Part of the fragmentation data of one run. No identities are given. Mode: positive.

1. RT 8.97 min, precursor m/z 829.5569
{"mzs": [829.557, 737.503, 621.421, 447.295, 273.187, 244.165, 233.173, 215.147, 175.132, 117.091], "intensities": [999, 540, 447, 532, 461, 536, 614, 604, 594, 697]}

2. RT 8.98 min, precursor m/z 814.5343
{"mzs": [814.537, 812.555, 812.067, 792.038, 791.526, 337.098, 203.130, 200.122, 87.044, 81.031], "intensities": [999, 165, 228, 55, 54, 53, 50, 59, 137, 51]}

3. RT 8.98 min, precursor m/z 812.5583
{"mzs": [812.551, 809.593, 792.547, 791.997, 791.529, 763.013, 233.180, 203.129, 200.127, 87.044], "intensities": [942, 224, 228, 196, 421, 189, 252, 305, 214, 999]}

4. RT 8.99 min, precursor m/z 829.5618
{"mzs": [829.558, 621.422, 447.293, 331.224, 302.216, 233.174, 215.145, 186.126, 175.135, 117.092], "intensities": [999, 348, 291, 279, 252, 300, 260, 310, 373, 486]}

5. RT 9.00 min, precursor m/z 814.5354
{"mzs": [814.534, 812.557, 812.060, 792.018, 791.536, 533.323, 337.104, 203.126, 175.133, 87.044], "intensities": [999, 256, 301, 35, 74, 37, 72, 41, 39, 169]}

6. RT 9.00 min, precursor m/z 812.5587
{"mzs": [812.558, 810.076, 809.560, 793.029, 792.533, 792.026, 791.542, 117.090, 87.044, 81.032], "intensities": [999, 299, 186, 197, 283, 422, 378, 270, 886, 312]}

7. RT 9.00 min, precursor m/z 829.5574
{"mzs": [829.561, 827.080, 621.418, 447.287, 302.205, 244.164, 175.132, 117.091, 99.080, 87.045], "intensities": [999, 188, 246, 268, 179, 228, 314, 225, 236, 366]}

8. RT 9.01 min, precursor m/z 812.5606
{"mzs": [812.562, 810.083, 809.585, 792.540, 792.041, 791.533, 762.989, 337.104, 87.044, 81.031], "intensities": [999, 137, 188, 139, 292, 419, 133, 184, 928, 157]}

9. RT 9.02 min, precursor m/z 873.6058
{"mzs": [873.604, 871.629, 871.556, 871.126, 870.107, 337.107, 305.875, 273.184, 175.131, 117.091], "intensities": [999, 245, 57, 288, 50, 70, 54, 55, 59, 139]}

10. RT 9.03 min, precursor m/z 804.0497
{"mzs": [287.185, 258.162, 229.144, 203.129, 200.121, 175.132, 117.093, 99.083, 87.044, 81.031], "intensities": [140, 199, 201, 191, 366, 202, 169, 111, 999, 162]}

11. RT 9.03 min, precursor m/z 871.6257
{"mzs": [871.629, 869.135, 611.428, 344.904, 337.106, 273.098, 234.179, 193.117, 175.133, 117.090], "intensities": [999, 169, 153, 178, 153, 153, 162, 153, 153, 352]}

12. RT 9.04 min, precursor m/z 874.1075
{"mzs": [874.104, 872.596, 872.129, 871.633, 871.124, 679.468, 621.425, 447.292, 186.125, 117.092], "intensities": [999, 82, 116, 179, 279, 34, 34, 36, 43, 64]}

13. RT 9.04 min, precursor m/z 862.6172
{"mzs": [389.252, 337.107, 331.229, 244.168, 233.180, 215.148, 186.126, 175.132, 117.090, 87.045], "intensities": [353, 378, 412, 340, 312, 403, 384, 999, 887, 375]}

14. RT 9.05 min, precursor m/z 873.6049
{"mzs": [873.605, 871.631, 871.132, 870.609, 870.129, 680.467, 331.211, 175.133, 117.092, 81.031], "intensities": [999, 218, 200, 29, 29, 31, 36, 28, 53, 37]}

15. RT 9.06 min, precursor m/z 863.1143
{"mzs": [331.232, 302.210, 273.187, 244.168, 233.174, 215.144, 186.125, 175.133, 117.091, 99.082], "intensities": [387, 576, 570, 342, 693, 420, 326, 726, 999, 415]}

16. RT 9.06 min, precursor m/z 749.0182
{"mzs": [749.015, 747.481, 746.533, 291.217, 233.175, 175.135, 137.105, 117.091, 87.045, 81.033], "intensities": [999, 73, 248, 120, 75, 239, 70, 242, 176, 96]}

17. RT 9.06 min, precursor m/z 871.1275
{"mzs": [871.128, 853.575, 593.267, 563.394, 360.261, 337.113, 176.135, 175.131, 117.090, 99.081], "intensities": [999, 199, 143, 163, 150, 181, 175, 322, 311, 188]}

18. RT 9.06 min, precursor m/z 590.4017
{"mzs": [590.407, 588.876, 588.555, 588.393, 587.550, 310.312, 267.180, 186.125, 81.030], "intensities": [227, 33, 436, 21, 999, 51, 21, 33, 28]}

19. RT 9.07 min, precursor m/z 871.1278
{"mzs": [871.123, 621.423, 563.373, 505.343, 389.251, 337.109, 233.176, 175.133, 117.091, 101.097], "intensities": [999, 147, 187, 205, 126, 265, 133, 166, 245, 131]}

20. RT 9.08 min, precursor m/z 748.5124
{"mzs": [748.519, 746.545, 746.042, 745.572, 745.182, 395.281, 302.208, 233.175, 175.134, 87.042], "intensities": [999, 115, 135, 69, 103, 69, 82, 118, 130, 86]}

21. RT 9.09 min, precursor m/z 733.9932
{"mzs": [733.995, 732.017, 731.513, 731.014, 689.447, 235.162, 206.141, 157.126, 117.091, 99.082], "intensities": [999, 84, 384, 184, 63, 131, 89, 141, 83, 86]}

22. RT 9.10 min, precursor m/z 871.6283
{"mzs": [871.630, 870.111, 869.163, 868.657, 737.508, 679.460, 563.375, 273.190, 175.133, 117.090], "intensities": [999, 165, 98, 104, 124, 130, 92, 106, 104, 91]}

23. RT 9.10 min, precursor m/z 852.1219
{"mzs": [808.015, 349.262, 291.216, 233.175, 204.157, 175.135, 157.124, 117.091, 115.075, 87.046], "intensities": [375, 301, 599, 446, 342, 999, 230, 843, 263, 296]}

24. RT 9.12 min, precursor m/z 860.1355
{"mzs": [858.573, 679.458, 505.335, 273.190, 244.165, 233.177, 215.147, 186.124, 175.133, 117.091], "intensities": [561, 549, 431, 634, 642, 502, 552, 501, 652, 999]}

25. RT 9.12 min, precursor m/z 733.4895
{"mzs": [733.490, 731.518, 731.010, 689.457, 206.138, 177.115, 157.118, 117.089, 99.081, 87.046], "intensities": [999, 107, 104, 65, 96, 73, 75, 66, 72, 125]}

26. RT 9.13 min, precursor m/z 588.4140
{"mzs": [505.329, 342.226, 273.194, 267.180, 244.164, 233.176, 186.124, 175.129, 117.091, 99.082], "intensities": [641, 651, 575, 945, 999, 564, 728, 651, 945, 608]}

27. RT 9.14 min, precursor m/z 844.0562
{"mzs": [844.064, 842.230, 842.085, 841.582, 841.073, 821.548, 821.065, 820.552, 337.108, 87.045], "intensities": [999, 64, 153, 398, 376, 48, 60, 58, 112, 140]}

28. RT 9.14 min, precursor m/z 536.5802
{"mzs": [536.579, 535.032, 421.229, 403.151, 299.309, 284.296, 283.281, 282.280, 253.041, 189.833], "intensities": [999, 20, 19, 18, 52, 97, 59, 228, 19, 21]}

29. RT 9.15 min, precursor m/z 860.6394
{"mzs": [858.581, 679.460, 505.336, 331.228, 273.186, 244.167, 215.146, 186.125, 175.133, 117.091], "intensities": [467, 379, 345, 334, 430, 516, 343, 420, 497, 999]}

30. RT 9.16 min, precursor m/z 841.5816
{"mzs": [841.583, 839.586, 838.614, 821.557, 821.052, 820.555, 337.092, 203.132, 157.119, 87.044], "intensities": [999, 260, 168, 170, 315, 267, 155, 154, 174, 558]}

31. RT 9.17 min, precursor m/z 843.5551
{"mzs": [843.555, 841.915, 841.577, 841.242, 841.081, 821.057, 820.559, 337.106, 200.121, 87.044], "intensities": [999, 37, 235, 42, 320, 69, 54, 66, 43, 127]}

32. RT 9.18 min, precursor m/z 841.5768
{"mzs": [841.580, 839.601, 822.064, 821.059, 820.555, 365.138, 337.105, 117.088, 115.076, 87.043], "intensities": [999, 186, 121, 290, 302, 108, 204, 104, 122, 603]}

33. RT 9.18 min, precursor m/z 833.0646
{"mzs": [663.478, 287.184, 258.165, 233.177, 229.146, 203.131, 175.134, 145.088, 117.091, 87.044], "intensities": [144, 163, 406, 147, 264, 331, 237, 165, 291, 999]}

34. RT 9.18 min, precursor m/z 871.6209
{"mzs": [871.631, 870.115, 869.144, 737.504, 679.455, 621.424, 563.378, 505.331, 117.089, 115.074], "intensities": [999, 189, 189, 210, 192, 430, 225, 210, 288, 204]}

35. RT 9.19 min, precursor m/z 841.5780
{"mzs": [841.574, 839.542, 821.562, 821.053, 820.539, 589.346, 337.104, 203.128, 200.129, 87.046], "intensities": [999, 218, 201, 353, 307, 169, 488, 184, 195, 819]}

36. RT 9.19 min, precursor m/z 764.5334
{"mzs": [764.523, 762.881, 762.516, 466.306, 447.294, 305.874, 157.120, 117.091, 99.081, 87.043], "intensities": [999, 218, 295, 90, 90, 106, 147, 233, 160, 92]}

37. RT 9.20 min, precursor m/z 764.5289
{"mzs": [764.525, 763.014, 762.881, 762.518, 757.202, 467.308, 175.133, 117.093, 99.080, 87.046], "intensities": [999, 352, 202, 257, 61, 77, 75, 191, 115, 61]}

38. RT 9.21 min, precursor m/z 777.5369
{"mzs": [777.542, 775.548, 775.064, 693.979, 410.270, 316.186, 310.219, 273.203, 255.158, 99.080], "intensities": [999, 195, 315, 128, 131, 120, 108, 156, 115, 113]}

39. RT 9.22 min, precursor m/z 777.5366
{"mzs": [777.535, 775.562, 775.059, 383.267, 371.248, 325.219, 186.126, 157.121, 117.090, 101.095], "intensities": [999, 187, 308, 85, 74, 62, 62, 67, 99, 69]}

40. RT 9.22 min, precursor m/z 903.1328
{"mzs": [903.120, 901.610, 901.170, 900.647, 900.136, 899.735, 899.609, 371.249, 313.200, 175.133], "intensities": [999, 199, 132, 216, 147, 98, 124, 95, 90, 176]}

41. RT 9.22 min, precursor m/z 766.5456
{"mzs": [764.863, 764.528, 764.194, 763.513, 763.022, 762.880, 740.505, 621.419, 215.159, 157.123], "intensities": [993, 999, 953, 295, 326, 163, 84, 92, 89, 210]}

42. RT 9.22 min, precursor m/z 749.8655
{"mzs": [563.372, 233.179, 206.141, 186.124, 175.133, 166.128, 117.091, 115.072, 108.087, 99.082], "intensities": [315, 722, 442, 301, 840, 398, 999, 360, 304, 577]}

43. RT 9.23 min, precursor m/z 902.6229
{"mzs": [902.624, 900.638, 900.144, 899.013, 735.527, 734.527, 563.365, 400.771, 175.135, 117.084], "intensities": [999, 141, 172, 26, 28, 52, 29, 26, 46, 39]}

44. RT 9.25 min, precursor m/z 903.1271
{"mzs": [903.128, 901.616, 901.148, 900.645, 900.147, 899.635, 853.586, 734.544, 587.561, 175.137], "intensities": [999, 145, 117, 202, 205, 71, 33, 40, 34, 50]}

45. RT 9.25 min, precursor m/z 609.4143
{"mzs": [609.410, 545.372, 525.352, 524.341, 505.345, 365.136, 325.224, 233.181, 186.127, 175.133], "intensities": [999, 36, 35, 38, 70, 40, 33, 86, 39, 67]}

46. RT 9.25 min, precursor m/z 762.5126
{"mzs": [762.513, 760.541, 760.037, 757.534, 389.246, 235.164, 233.175, 215.165, 157.123, 81.030], "intensities": [999, 222, 202, 92, 111, 236, 134, 143, 151, 112]}

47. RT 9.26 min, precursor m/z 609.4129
{"mzs": [609.415, 389.265, 331.202, 273.188, 248.162, 215.148, 175.133, 117.089, 101.072, 81.032], "intensities": [999, 51, 44, 60, 49, 50, 65, 75, 48, 79]}

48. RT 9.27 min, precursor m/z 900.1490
{"mzs": [900.147, 897.685, 815.036, 796.553, 795.545, 619.408, 564.389, 371.244, 157.109, 117.093], "intensities": [999, 145, 154, 164, 191, 143, 198, 200, 143, 338]}

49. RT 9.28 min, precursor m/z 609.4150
{"mzs": [609.414, 604.508, 506.346, 467.801, 449.304, 351.236, 267.196, 215.148, 175.132, 157.127], "intensities": [999, 37, 45, 31, 39, 43, 50, 37, 31, 46]}

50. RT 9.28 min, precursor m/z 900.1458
{"mzs": [900.147, 795.547, 737.495, 735.487, 679.461, 621.421, 563.371, 447.286, 389.250, 233.176], "intensities": [999, 405, 486, 163, 376, 172, 215, 178, 248, 297]}

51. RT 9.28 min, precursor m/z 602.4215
{"mzs": [438.806, 389.258, 387.230, 365.134, 273.192, 244.166, 215.143, 186.124, 175.137, 117.091], "intensities": [285, 506, 285, 448, 316, 475, 488, 366, 768, 999]}

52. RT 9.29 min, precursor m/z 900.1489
{"mzs": [900.146, 853.584, 814.534, 679.465, 621.429, 505.341, 447.296, 331.216, 215.151, 115.075], "intensities": [999, 202, 103, 175, 132, 131, 155, 100, 105, 149]}

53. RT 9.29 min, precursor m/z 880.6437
{"mzs": [291.212, 262.196, 233.173, 204.154, 175.133, 117.090, 115.075, 101.095, 99.079, 87.045], "intensities": [241, 310, 810, 469, 999, 666, 210, 259, 356, 218]}

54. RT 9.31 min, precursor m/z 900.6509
{"mzs": [900.649, 897.674, 795.570, 737.502, 679.461, 621.412, 447.297, 244.163, 175.132, 117.092], "intensities": [999, 131, 82, 125, 97, 123, 93, 78, 143, 173]}

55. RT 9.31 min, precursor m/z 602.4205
{"mzs": [563.372, 467.312, 438.287, 380.249, 364.248, 248.162, 233.173, 215.148, 117.090, 81.031], "intensities": [521, 758, 660, 639, 526, 972, 999, 623, 843, 897]}

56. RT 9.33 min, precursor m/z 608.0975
{"mzs": [605.387, 447.292, 389.252, 267.178, 247.829, 215.145, 186.123, 175.133, 157.124, 117.090], "intensities": [559, 553, 574, 999, 588, 680, 794, 545, 666, 822]}

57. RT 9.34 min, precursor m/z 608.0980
{"mzs": [563.381, 505.333, 467.312, 389.244, 302.212, 267.172, 247.826, 215.149, 186.125, 99.078], "intensities": [822, 620, 685, 669, 701, 725, 758, 886, 999, 677]}

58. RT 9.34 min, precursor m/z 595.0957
{"mzs": [593.592, 310.309, 233.173, 186.124, 166.127, 137.110, 117.093, 115.075, 99.081, 87.044], "intensities": [300, 761, 438, 553, 323, 316, 999, 365, 538, 506]}

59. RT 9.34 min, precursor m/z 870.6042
{"mzs": [870.605, 867.617, 850.571, 850.079, 849.580, 337.099, 200.118, 157.121, 99.080, 87.044], "intensities": [999, 134, 177, 219, 201, 168, 90, 182, 147, 532]}

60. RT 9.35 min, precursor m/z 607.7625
{"mzs": [605.543, 605.375, 505.338, 447.292, 409.265, 215.141, 186.127, 177.120, 117.092, 81.030], "intensities": [599, 695, 599, 999, 608, 756, 869, 782, 591, 712]}

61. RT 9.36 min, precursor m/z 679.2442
{"mzs": [677.508, 677.405, 632.405, 366.141, 366.104, 365.136, 339.117, 338.109, 337.104, 190.908], "intensities": [73, 238, 30, 165, 29, 999, 24, 106, 460, 26]}

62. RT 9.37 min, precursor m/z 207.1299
{"mzs": [167.100, 166.130, 166.096, 165.114, 149.095, 148.088, 125.072, 124.089, 84.045, 83.061], "intensities": [42, 59, 127, 999, 50, 296, 54, 238, 81, 93]}

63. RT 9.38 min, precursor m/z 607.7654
{"mzs": [604.416, 563.385, 467.310, 302.710, 273.187, 267.175, 247.831, 157.127, 117.090, 101.071], "intensities": [822, 435, 427, 451, 500, 491, 999, 500, 500, 451]}

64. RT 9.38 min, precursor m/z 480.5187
{"mzs": [480.515, 465.230, 415.974, 365.147, 282.281, 256.263, 241.073, 185.008, 156.008, 117.089], "intensities": [999, 62, 80, 67, 64, 80, 67, 67, 64, 93]}

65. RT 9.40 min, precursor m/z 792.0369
{"mzs": [792.036, 790.071, 789.549, 789.060, 788.616, 747.489, 157.126, 117.089, 99.082, 81.031], "intensities": [999, 140, 279, 247, 110, 133, 151, 108, 99, 122]}

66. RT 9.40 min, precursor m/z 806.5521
{"mzs": [806.555, 804.580, 804.079, 795.544, 649.405, 447.300, 436.284, 353.226, 117.090, 81.031], "intensities": [999, 365, 345, 136, 146, 163, 139, 169, 206, 139]}

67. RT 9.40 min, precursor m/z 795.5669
{"mzs": [793.506, 792.531, 792.040, 791.535, 365.131, 235.162, 190.901, 177.119, 157.122, 99.079], "intensities": [496, 469, 999, 462, 99, 243, 232, 124, 111, 129]}

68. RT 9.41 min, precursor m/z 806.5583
{"mzs": [806.556, 804.582, 804.116, 717.870, 627.364, 313.194, 217.097, 203.128, 157.124, 81.030], "intensities": [999, 238, 120, 53, 60, 64, 57, 55, 51, 69]}

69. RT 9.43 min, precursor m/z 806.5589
{"mzs": [806.559, 804.571, 804.083, 804.028, 803.540, 255.160, 200.119, 175.133, 166.140, 87.046], "intensities": [999, 111, 92, 77, 73, 73, 66, 66, 55, 148]}

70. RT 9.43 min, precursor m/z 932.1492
{"mzs": [932.148, 930.638, 930.177, 929.719, 929.661, 929.180, 928.647, 880.264, 338.114, 117.090], "intensities": [999, 228, 69, 58, 89, 139, 60, 152, 55, 92]}

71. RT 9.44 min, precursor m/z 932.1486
{"mzs": [932.151, 930.648, 930.169, 929.675, 929.164, 880.610, 679.474, 563.378, 175.133, 117.092], "intensities": [999, 215, 94, 170, 98, 55, 67, 62, 78, 66]}

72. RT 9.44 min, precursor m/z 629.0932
{"mzs": [629.096, 447.295, 233.176, 215.146, 208.911, 190.904, 186.122, 175.136, 117.091, 81.030], "intensities": [999, 61, 82, 116, 66, 91, 78, 79, 78, 69]}

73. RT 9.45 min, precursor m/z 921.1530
{"mzs": [789.986, 677.979, 302.203, 273.192, 247.934, 244.163, 215.144, 175.134, 117.092, 99.078], "intensities": [999, 753, 378, 571, 636, 501, 351, 437, 914, 346]}

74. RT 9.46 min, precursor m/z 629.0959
{"mzs": [629.095, 389.252, 273.184, 267.173, 244.170, 215.143, 190.903, 186.123, 175.131, 117.091], "intensities": [999, 64, 52, 62, 77, 49, 130, 118, 81, 83]}

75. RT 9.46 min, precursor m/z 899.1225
{"mzs": [899.122, 897.289, 879.084, 878.598, 850.078, 705.436, 337.113, 157.121, 87.042, 81.030], "intensities": [999, 217, 357, 577, 170, 170, 208, 246, 574, 176]}

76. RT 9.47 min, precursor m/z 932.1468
{"mzs": [932.149, 930.639, 930.168, 929.668, 929.170, 737.510, 621.414, 447.301, 337.111, 175.134], "intensities": [999, 129, 131, 174, 187, 23, 27, 24, 29, 34]}

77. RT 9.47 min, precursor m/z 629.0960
{"mzs": [629.096, 563.381, 505.328, 447.291, 325.221, 247.832, 233.169, 186.124, 175.131, 117.097], "intensities": [999, 53, 70, 34, 46, 40, 53, 46, 42, 32]}

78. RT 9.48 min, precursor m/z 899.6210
{"mzs": [899.617, 879.603, 879.098, 878.600, 849.570, 841.919, 293.205, 175.132, 117.088, 87.044], "intensities": [999, 241, 350, 447, 154, 139, 137, 234, 143, 839]}

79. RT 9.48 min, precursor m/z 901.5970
{"mzs": [901.601, 899.622, 899.123, 879.603, 879.095, 878.590, 203.129, 117.090, 115.074, 87.045], "intensities": [999, 268, 310, 32, 56, 89, 42, 31, 28, 119]}

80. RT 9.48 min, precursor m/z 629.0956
{"mzs": [629.095, 313.196, 286.864, 267.181, 247.830, 215.148, 208.914, 157.102, 117.093, 99.079], "intensities": [999, 35, 35, 72, 81, 47, 42, 45, 81, 53]}

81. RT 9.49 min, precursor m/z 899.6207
{"mzs": [899.623, 897.141, 880.112, 879.596, 879.099, 878.603, 849.583, 175.133, 117.088, 87.043], "intensities": [999, 249, 125, 165, 212, 564, 115, 91, 88, 451]}

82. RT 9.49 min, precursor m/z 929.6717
{"mzs": [929.665, 928.161, 795.542, 680.463, 679.453, 621.415, 563.374, 505.337, 447.298, 175.131], "intensities": [999, 203, 238, 205, 284, 349, 242, 187, 282, 360]}

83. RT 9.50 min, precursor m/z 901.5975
{"mzs": [901.599, 899.621, 899.499, 899.124, 879.586, 879.093, 878.601, 203.126, 87.044, 81.030], "intensities": [999, 283, 22, 197, 32, 77, 69, 20, 79, 24]}

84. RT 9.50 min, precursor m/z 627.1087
{"mzs": [447.300, 409.265, 389.252, 267.178, 248.166, 247.830, 186.126, 175.136, 117.091, 81.031], "intensities": [469, 393, 442, 420, 488, 724, 500, 583, 659, 999]}

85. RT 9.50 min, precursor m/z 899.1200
{"mzs": [899.119, 897.146, 896.637, 879.593, 879.095, 879.044, 878.589, 856.100, 118.094, 87.044], "intensities": [999, 150, 196, 338, 402, 131, 427, 141, 102, 225]}

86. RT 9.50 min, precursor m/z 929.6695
{"mzs": [929.669, 926.692, 795.548, 737.499, 679.445, 621.424, 563.377, 505.334, 447.299, 117.091], "intensities": [999, 164, 237, 283, 300, 299, 333, 282, 172, 257]}

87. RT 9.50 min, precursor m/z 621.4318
{"mzs": [619.371, 618.745, 247.830, 244.165, 215.144, 186.127, 175.132, 157.105, 117.090, 81.030], "intensities": [999, 282, 288, 390, 260, 282, 524, 292, 490, 342]}

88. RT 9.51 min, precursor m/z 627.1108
{"mzs": [621.782, 621.426, 505.333, 447.292, 267.175, 244.169, 190.902, 186.123, 175.130, 117.090], "intensities": [443, 605, 605, 517, 920, 477, 566, 586, 472, 999]}

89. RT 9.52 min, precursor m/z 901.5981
{"mzs": [901.603, 899.623, 899.287, 899.119, 879.611, 879.105, 878.594, 337.104, 200.125, 87.043], "intensities": [999, 224, 45, 168, 47, 117, 88, 32, 28, 199]}

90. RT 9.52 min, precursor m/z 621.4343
{"mzs": [619.427, 619.362, 619.075, 618.747, 618.426, 302.211, 273.189, 247.831, 117.092, 81.031], "intensities": [463, 999, 308, 405, 275, 273, 399, 786, 434, 664]}

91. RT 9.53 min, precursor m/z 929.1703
{"mzs": [929.168, 926.695, 853.584, 795.559, 737.505, 679.467, 621.418, 563.390, 447.297, 117.092], "intensities": [999, 108, 123, 98, 163, 93, 116, 110, 148, 210]}

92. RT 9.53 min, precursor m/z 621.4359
{"mzs": [619.367, 467.310, 438.286, 409.264, 389.253, 247.833, 215.148, 186.125, 117.091, 81.032], "intensities": [999, 370, 508, 393, 423, 871, 360, 498, 694, 421]}

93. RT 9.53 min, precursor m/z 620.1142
{"mzs": [563.375, 447.294, 438.289, 409.263, 389.253, 351.226, 273.188, 175.135, 117.093, 99.081], "intensities": [426, 423, 516, 516, 473, 566, 510, 752, 999, 566]}

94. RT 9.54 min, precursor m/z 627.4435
{"mzs": [505.332, 447.292, 389.250, 325.217, 306.207, 247.828, 215.145, 186.125, 117.092, 81.032], "intensities": [624, 999, 563, 606, 530, 786, 679, 521, 938, 655]}

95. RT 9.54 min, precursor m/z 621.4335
{"mzs": [619.376, 619.080, 409.275, 389.255, 244.167, 215.146, 186.121, 175.134, 117.091, 81.030], "intensities": [999, 348, 518, 379, 437, 379, 398, 400, 568, 375]}

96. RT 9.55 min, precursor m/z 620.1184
{"mzs": [467.308, 447.297, 438.287, 389.252, 380.246, 247.832, 175.134, 117.090, 99.081, 81.031], "intensities": [487, 538, 396, 572, 424, 999, 421, 592, 532, 467]}

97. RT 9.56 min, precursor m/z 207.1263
{"mzs": [207.123, 166.098, 166.068, 165.113, 149.088, 148.087, 125.068, 124.087, 84.045, 83.060], "intensities": [999, 298, 23, 550, 41, 317, 20, 137, 17, 69]}

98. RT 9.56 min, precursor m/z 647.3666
{"mzs": [647.359, 644.476, 631.415, 601.389, 515.255, 338.108, 337.105, 198.087, 175.135, 117.088], "intensities": [451, 37, 29, 36, 33, 164, 999, 29, 67, 36]}

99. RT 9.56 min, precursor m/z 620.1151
{"mzs": [447.294, 409.269, 380.252, 302.205, 273.189, 244.167, 233.177, 186.122, 117.090, 99.080], "intensities": [753, 999, 694, 561, 812, 853, 575, 771, 789, 712]}

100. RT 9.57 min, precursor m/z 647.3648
{"mzs": [647.361, 645.487, 628.758, 581.425, 338.110, 337.103, 221.785, 195.152, 175.130, 157.121], "intensities": [276, 31, 27, 30, 118, 999, 29, 23, 24, 24]}

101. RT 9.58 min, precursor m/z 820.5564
{"mzs": [820.557, 818.580, 818.079, 817.066, 799.073, 798.050, 797.568, 764.512, 157.123, 99.079], "intensities": [999, 193, 215, 69, 66, 95, 122, 111, 117, 71]}

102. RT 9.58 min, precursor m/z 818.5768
{"mzs": [818.589, 816.581, 816.036, 815.571, 815.038, 814.564, 798.045, 764.536, 536.277, 535.270], "intensities": [963, 448, 838, 940, 920, 999, 291, 267, 661, 637]}

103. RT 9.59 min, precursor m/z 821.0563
{"mzs": [821.057, 819.088, 818.578, 818.077, 798.051, 797.557, 235.161, 157.123, 117.091, 99.079], "intensities": [999, 128, 291, 377, 145, 111, 75, 96, 83, 52]}

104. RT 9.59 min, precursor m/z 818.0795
{"mzs": [818.077, 816.066, 815.557, 815.044, 814.571, 814.542, 797.549, 536.269, 535.272, 99.081], "intensities": [910, 749, 897, 579, 999, 990, 330, 314, 620, 500]}

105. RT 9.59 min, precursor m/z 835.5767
{"mzs": [835.580, 833.598, 833.124, 783.185, 337.103, 319.214, 233.177, 215.149, 99.082, 87.043], "intensities": [999, 139, 266, 140, 253, 113, 113, 98, 83, 135]}

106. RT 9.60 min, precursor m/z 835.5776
{"mzs": [835.579, 833.617, 833.102, 832.671, 783.876, 783.529, 783.195, 371.242, 337.101, 233.175], "intensities": [999, 146, 139, 79, 134, 65, 86, 70, 84, 77]}

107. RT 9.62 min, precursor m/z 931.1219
{"mzs": [931.123, 929.157, 928.645, 928.147, 908.116, 907.616, 853.587, 737.501, 621.418, 87.044], "intensities": [999, 452, 262, 245, 83, 84, 60, 42, 69, 101]}

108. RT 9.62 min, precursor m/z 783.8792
{"mzs": [783.874, 782.218, 781.877, 781.617, 781.545, 781.205, 554.372, 273.181, 87.044, 81.031], "intensities": [999, 267, 255, 70, 165, 128, 88, 82, 105, 86]}

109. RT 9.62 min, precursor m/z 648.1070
{"mzs": [648.107, 646.448, 641.126, 338.108, 337.104, 337.036, 267.178, 175.132, 117.093, 81.029], "intensities": [586, 113, 34, 162, 999, 32, 49, 74, 48, 41]}

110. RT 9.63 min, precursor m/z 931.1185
{"mzs": [931.121, 929.159, 928.647, 928.139, 908.121, 907.608, 679.461, 621.427, 99.080, 87.044], "intensities": [999, 251, 232, 233, 75, 50, 31, 32, 32, 91]}

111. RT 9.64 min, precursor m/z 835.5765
{"mzs": [835.578, 833.604, 833.099, 784.214, 783.880, 215.147, 206.138, 157.122, 117.090, 87.044], "intensities": [999, 212, 158, 56, 117, 44, 52, 50, 100, 44]}

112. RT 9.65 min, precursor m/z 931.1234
{"mzs": [931.122, 929.151, 928.647, 928.140, 928.018, 926.696, 908.621, 908.119, 907.622, 87.043], "intensities": [999, 199, 290, 268, 25, 24, 52, 75, 40, 72]}

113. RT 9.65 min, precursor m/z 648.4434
{"mzs": [648.443, 646.934, 646.438, 621.427, 338.108, 337.104, 305.873, 233.175, 215.165, 117.091], "intensities": [726, 46, 51, 71, 133, 999, 42, 42, 46, 129]}

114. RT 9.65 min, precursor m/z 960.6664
{"mzs": [960.665, 958.694, 958.176, 957.999, 957.654, 853.596, 505.334, 337.102, 175.133, 117.092], "intensities": [999, 147, 52, 29, 67, 26, 49, 36, 57, 32]}

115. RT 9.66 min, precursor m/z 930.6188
{"mzs": [930.619, 928.645, 928.144, 908.628, 908.120, 907.616, 337.100, 261.169, 203.128, 87.044], "intensities": [999, 302, 259, 41, 59, 60, 17, 18, 27, 102]}

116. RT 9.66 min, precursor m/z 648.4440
{"mzs": [648.443, 646.932, 389.256, 338.107, 337.105, 247.835, 244.161, 186.123, 175.131, 117.092], "intensities": [972, 56, 43, 124, 999, 44, 44, 54, 43, 83]}

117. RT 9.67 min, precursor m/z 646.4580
{"mzs": [545.369, 447.297, 337.104, 305.878, 267.177, 247.831, 215.140, 117.092, 101.101, 81.031], "intensities": [89, 98, 999, 80, 124, 100, 83, 231, 83, 95]}

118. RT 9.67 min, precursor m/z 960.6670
{"mzs": [960.666, 958.685, 958.188, 958.012, 957.673, 957.615, 957.202, 957.166, 679.458, 101.096], "intensities": [999, 120, 202, 25, 44, 27, 37, 35, 27, 31]}

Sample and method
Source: Homo sapiens
MS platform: maXis
Sample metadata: material: feces
Dataset: Danone fermentation study
Keywords: fecal, fermentation, fermented foods
